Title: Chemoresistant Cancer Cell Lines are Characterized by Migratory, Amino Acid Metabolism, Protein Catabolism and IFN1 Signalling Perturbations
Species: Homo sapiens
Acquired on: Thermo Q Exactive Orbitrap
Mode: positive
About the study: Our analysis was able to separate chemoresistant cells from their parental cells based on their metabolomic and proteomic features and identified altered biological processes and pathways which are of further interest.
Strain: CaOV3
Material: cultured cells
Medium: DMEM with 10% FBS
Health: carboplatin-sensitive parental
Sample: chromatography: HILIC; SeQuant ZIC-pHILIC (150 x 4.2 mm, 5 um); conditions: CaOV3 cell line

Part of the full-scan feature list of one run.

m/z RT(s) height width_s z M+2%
116.0708 1378 2.9e6 25 - -
710.2210 1381 9.4e5 20 - -
175.1400 1384 2.4e6 14 - -
175.0937 1385 2.6e6 11 - -
709.9347 1385 1.0e6 18 - -
175.0558 1386 1.1e6 6 - -
175.1765 1387 1.2e6 12 - -
97.9915 1390 1.2e6 31 - -
710.0779 1390 1.1e6 20 - -
257.1523 1455 9.5e5 230 - -
212.0874 1460 1.9e6 57 - -
212.0875 1499 1.7e6 9 - -
212.0873 1517 1.9e6 23 - -
97.9916 1522 1.2e6 127 - -
97.9916 1535 1.2e6 15 - -
121.9582 1542 1.9e6 233 - -
220.1908 1543 5.1e6 208 1 1
185.1538 1543 4.1e6 203 - -
203.1644 1543 3.1e6 208 - -
212.0874 1543 2.4e6 38 - -
167.1432 1543 2.1e6 197 1 -
123.9550 1543 1.3e6 181 - -
97.9916 1558 1.3e6 19 - -
97.9916 1571 1.2e6 56 - -
212.0874 1594 1.9e6 22 - -
212.0872 1610 1.8e6 7 - -
234.0772 1611 2.0e6 222 - -
343.1448 1612 1.4e6 30 2 -
312.2170 1619 1.0e6 7 1 -
156.0769 1619 1.0e6 9 - -
171.1130 1620 2.3e6 207 1 -
211.9133 1620 1.4e6 8 - -
413.7783 1621 5.4e6 29 1 70
121.9664 1621 3.3e6 286 - -
210.8991 1621 3.0e6 9 - -
502.7114 1621 2.1e6 28 1 88
187.8830 1621 1.9e6 8 - -
189.8812 1621 1.8e6 8 - -
209.9150 1621 1.7e6 8 - -
194.8860 1621 1.7e6 12 - -
234.9189 1621 1.5e6 10 - -
123.9646 1621 1.5e6 287 - -
300.8461 1621 1.1e6 8 - -
298.8476 1621 1.0e6 7 - -
328.8420 1621 1.0e6 11 - -
500.7135 1621 9.4e5 37 - -
212.8971 1622 2.4e6 9 - -
219.8993 1623 2.7e6 8 - -
221.8975 1623 2.3e6 9 - -
192.8877 1623 1.7e6 12 - -
313.9833 1624 4.2e6 5 - -
349.2648 1624 2.7e6 14 2 -
310.8301 1624 1.6e6 9 - -
391.9606 1624 1.4e6 5 1 15
194.1178 1624 1.3e6 16 - -
308.8320 1624 1.2e6 8 - -
312.9869 1624 1.0e6 5 - -
176.9617 1624 9.9e5 8 - -
591.6441 1624 9.7e5 11 - -
369.0049 1628 9.9e5 15 - -
223.0966 1629 1.1e6 9 - -
199.1694 1629 9.5e5 10 - -
279.1591 1630 5.2e6 12 1 -
158.1540 1630 2.5e6 23 1 -
329.0051 1630 1.8e6 20 - -
316.2846 1630 1.6e6 15 - -
360.1806 1630 1.5e6 15 - -
294.2065 1630 1.2e6 24 - -
304.2481 1630 1.2e6 22 - -
149.0234 1631 2.1e6 12 - -
327.0080 1631 1.7e6 20 - -
278.2118 1631 1.3e6 22 - -
497.3381 1631 1.2e6 15 - -
340.1792 1631 9.5e5 5 - -
331.2541 1632 1.9e6 8 2 -
340.2251 1632 1.3e6 7 - -
119.0397 1632 1.1e6 19 - -
239.1279 1634 2.9e6 25 - -
593.6419 1635 1.1e6 15 - -
163.0755 1636 1.5e6 28 - -
393.3114 1638 2.6e6 24 - -
277.1993 1638 1.9e6 22 - -
453.4648 1638 1.2e6 5 - -
340.3025 1639 1.6e6 15 - -
143.0397 1639 1.6e6 25 - -
196.1697 1639 1.1e6 15 - -
222.1853 1640 1.7e6 25 - -
417.7747 1640 1.3e6 26 - -
325.8485 1640 1.0e6 15 - -
260.2221 1641 1.4e6 26 - -
506.7079 1641 1.0e6 28 - -
114.0915 1642 1.3e6 48 - -
232.1907 1643 2.2e6 32 - -
215.1755 1643 1.5e6 23 - -
227.1521 1644 1.8e6 42 - -
453.4295 1644 1.7e6 21 - -
331.2020 1644 1.1e6 42 - -
249.2061 1645 1.3e6 31 - -
383.2175 1646 3.0e6 39 1 -
209.1648 1647 2.3e6 38 - -
